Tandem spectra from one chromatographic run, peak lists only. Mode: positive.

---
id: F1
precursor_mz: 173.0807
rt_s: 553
mz: [173.080, 171.149, 171.064, 148.966, 146.115, 140.977, 139.987, 137.012, 131.146, 131.067, 126.995, 126.969, 117.909, 116.974, 116.063, 114.096, 109.052, 100.074]
int: [100, 6, 5, 6, 6, 5, 5, 6, 3, 7, 4, 3, 5, 11, 6, 7, 6, 5]

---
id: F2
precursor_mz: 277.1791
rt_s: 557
mz: [277.180, 275.107, 254.072, 243.129, 239.887, 237.186, 233.027, 222.922, 219.171, 202.856, 161.000, 149.021, 146.098, 120.954, 119.981, 107.967, 106.892, 99.927]
int: [100, 6, 9, 8, 10, 6, 8, 7, 11, 7, 8, 8, 6, 7, 5, 9, 9, 6]

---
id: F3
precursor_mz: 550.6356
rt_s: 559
mz: [550.631, 548.433, 548.333, 538.506, 537.514, 527.504, 466.363, 454.253, 411.272, 385.182, 384.983, 364.744, 359.280, 343.150, 309.294, 300.904, 282.294, 279.231]
int: [100, 12, 9, 16, 11, 10, 10, 9, 9, 10, 9, 9, 10, 9, 11, 9, 9, 9]

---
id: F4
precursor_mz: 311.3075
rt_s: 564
mz: [309.297, 309.259, 309.213, 309.135, 295.084, 288.858, 273.178, 273.024, 272.072, 254.048, 246.128, 242.928, 235.139, 226.964, 175.006, 174.943, 133.938, 127.103]
int: [9, 8, 9, 100, 11, 11, 9, 9, 8, 13, 13, 11, 10, 8, 10, 10, 11, 13]

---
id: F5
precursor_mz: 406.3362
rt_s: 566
mz: [406.331, 404.185, 363.317, 363.190, 361.329, 360.328, 266.177, 262.164, 252.952, 205.141, 204.085, 192.058, 184.988, 153.023, 132.986, 129.991, 129.831, 91.045]
int: [100, 5, 7, 7, 10, 32, 6, 6, 6, 6, 6, 7, 6, 6, 5, 10, 6, 5]

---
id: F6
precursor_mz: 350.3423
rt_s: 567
mz: [350.346, 333.312, 329.045, 313.347, 311.130, 304.264, 304.184, 293.181, 283.106, 258.135, 254.140, 231.956, 184.169, 171.006, 169.061, 121.105, 107.086, 75.924]
int: [100, 12, 11, 11, 19, 12, 11, 12, 11, 11, 11, 12, 12, 13, 14, 11, 11, 13]

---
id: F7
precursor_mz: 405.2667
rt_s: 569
mz: [405.265, 403.252, 389.802, 387.387, 387.234, 360.333, 359.902, 322.247, 265.168, 263.948, 254.971, 251.048, 239.108, 225.077, 224.180, 217.083, 190.065, 147.122]
int: [100, 37, 25, 25, 23, 21, 25, 24, 20, 21, 21, 28, 18, 19, 22, 19, 23, 22]

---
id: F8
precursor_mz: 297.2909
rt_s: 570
mz: [297.294, 295.306, 295.282, 295.228, 283.143, 282.284, 277.213, 275.267, 264.925, 253.193, 252.883, 193.206, 184.890, 184.137, 183.145, 158.967, 129.987, 119.085]
int: [100, 14, 17, 10, 13, 9, 10, 10, 10, 12, 11, 12, 10, 11, 11, 9, 13, 11]

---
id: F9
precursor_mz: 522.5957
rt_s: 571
mz: [522.602, 520.892, 520.341, 508.613, 507.438, 502.589, 481.186, 442.135, 438.791, 378.335, 371.159, 353.198, 296.340, 270.316, 262.122, 207.105, 165.132, 151.949]
int: [100, 11, 17, 11, 11, 12, 11, 11, 12, 12, 11, 13, 11, 11, 11, 11, 12, 11]

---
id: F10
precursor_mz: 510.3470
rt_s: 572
mz: [510.345, 508.587, 508.373, 507.871, 507.328, 470.173, 426.024, 375.188, 358.033, 343.244, 331.209, 263.028, 243.886, 241.235, 223.094, 190.015, 171.011, 129.992]
int: [100, 13, 21, 20, 16, 10, 13, 10, 9, 9, 10, 10, 10, 12, 11, 11, 10, 10]

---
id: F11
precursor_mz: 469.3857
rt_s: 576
mz: [469.390, 467.298, 466.325, 437.287, 423.378, 386.197, 366.688, 303.227, 285.283, 247.907, 241.232, 220.993, 215.119, 188.106, 182.188, 181.118, 151.031, 135.121]
int: [100, 23, 24, 15, 13, 13, 13, 13, 13, 14, 19, 13, 13, 13, 14, 13, 16, 13]

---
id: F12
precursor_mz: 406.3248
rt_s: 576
mz: [404.318, 404.252, 404.135, 366.159, 362.337, 360.327, 324.088, 321.205, 305.170, 267.160, 264.164, 250.181, 230.988, 223.959, 218.107, 208.143, 203.143, 149.131]
int: [31, 30, 33, 30, 39, 100, 32, 30, 30, 34, 30, 63, 39, 31, 33, 40, 33, 30]

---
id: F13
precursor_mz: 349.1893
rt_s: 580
mz: [349.186, 347.173, 333.319, 321.315, 304.062, 296.059, 289.907, 285.951, 264.921, 212.200, 207.208, 182.846, 177.120, 151.100, 147.032, 129.988, 114.098, 97.915]
int: [100, 3, 3, 3, 4, 3, 3, 3, 3, 3, 3, 3, 3, 3, 3, 3, 3, 3]

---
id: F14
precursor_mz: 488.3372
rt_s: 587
mz: [488.338, 486.381, 485.382, 485.343, 477.337, 462.758, 450.340, 447.406, 425.346, 409.092, 361.943, 358.176, 327.301, 327.232, 253.215, 233.215, 211.097, 129.992]
int: [100, 53, 67, 13, 12, 11, 11, 15, 12, 11, 13, 13, 12, 11, 11, 12, 12, 13]

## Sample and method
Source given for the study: Homo sapiens
MS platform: maXis
Study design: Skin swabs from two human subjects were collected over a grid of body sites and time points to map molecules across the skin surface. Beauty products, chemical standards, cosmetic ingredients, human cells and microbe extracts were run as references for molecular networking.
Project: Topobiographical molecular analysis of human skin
